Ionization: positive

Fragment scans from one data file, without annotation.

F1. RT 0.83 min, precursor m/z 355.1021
>50% | 193.050
5-20% | 216.950
<5% | 128.834,192.996,234.962,257.916,304.254

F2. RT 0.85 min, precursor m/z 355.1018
>50% | 193.049
5-20% | 216.950,234.962
<5% | 134.118,153.050,188.925,200.824,228.841,270.255,314.152

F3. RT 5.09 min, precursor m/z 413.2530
>50% | 55.099,64.780,65.867,116.422,119.068,146.011,150.906,156.535,164.448,269.343,293.515,301.418

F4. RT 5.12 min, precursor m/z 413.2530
>50% | 215.811,215.839
20-50% | 52.290,64.271,97.658,119.216,120.573,137.166

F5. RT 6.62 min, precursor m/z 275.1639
>50% | 57.070,69.034,70.065,88.076
20-50% | 67.054,71.068,79.054,81.070,83.013,89.079,102.091,106.086,125.023
5-20% | 55.054,58.073,91.054,109.029,257.266

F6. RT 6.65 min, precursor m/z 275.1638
>50% | 69.034,70.065,88.076
20-50% | 57.070,58.074,71.069,71.086,83.013,89.079,93.070,102.091,106.086,125.023,257.266
5-20% | 67.054,79.054,81.070,166.062

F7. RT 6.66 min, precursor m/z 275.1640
>50% | 88.076,106.086,125.023,257.267
20-50% | 57.070,69.034,70.065,89.079,93.070,102.091,165.055
5-20% | 81.070,83.013,109.028,135.117,137.060,153.054,275.164

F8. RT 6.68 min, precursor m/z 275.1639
>50% | 57.070,70.065,88.076
20-50% | 69.034,71.069,71.086,81.070,83.013,89.079,102.091,106.086,125.023
5-20% | 58.073,67.054,79.054,93.070,103.095,257.266

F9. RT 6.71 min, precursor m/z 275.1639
>50% | 57.070,70.065,88.076
20-50% | 69.034,71.069,71.086,79.054,83.013,89.079,102.092,106.086,125.023,257.267
5-20% | 58.074,72.089,81.070,93.070,107.090

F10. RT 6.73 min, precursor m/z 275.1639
>50% | 57.070,70.065,88.076
20-50% | 58.073,69.034,83.013,89.079,102.091,106.086,125.023,257.267
5-20% | 55.054,71.068,71.086,79.054,81.070,93.070,103.095

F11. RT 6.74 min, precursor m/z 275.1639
>50% | 88.076,106.086,125.023,257.266
20-50% | 57.070,70.065,89.079,153.055,165.055
5-20% | 69.034,71.086,81.070,83.013,102.091,107.089,135.117,137.060,221.078
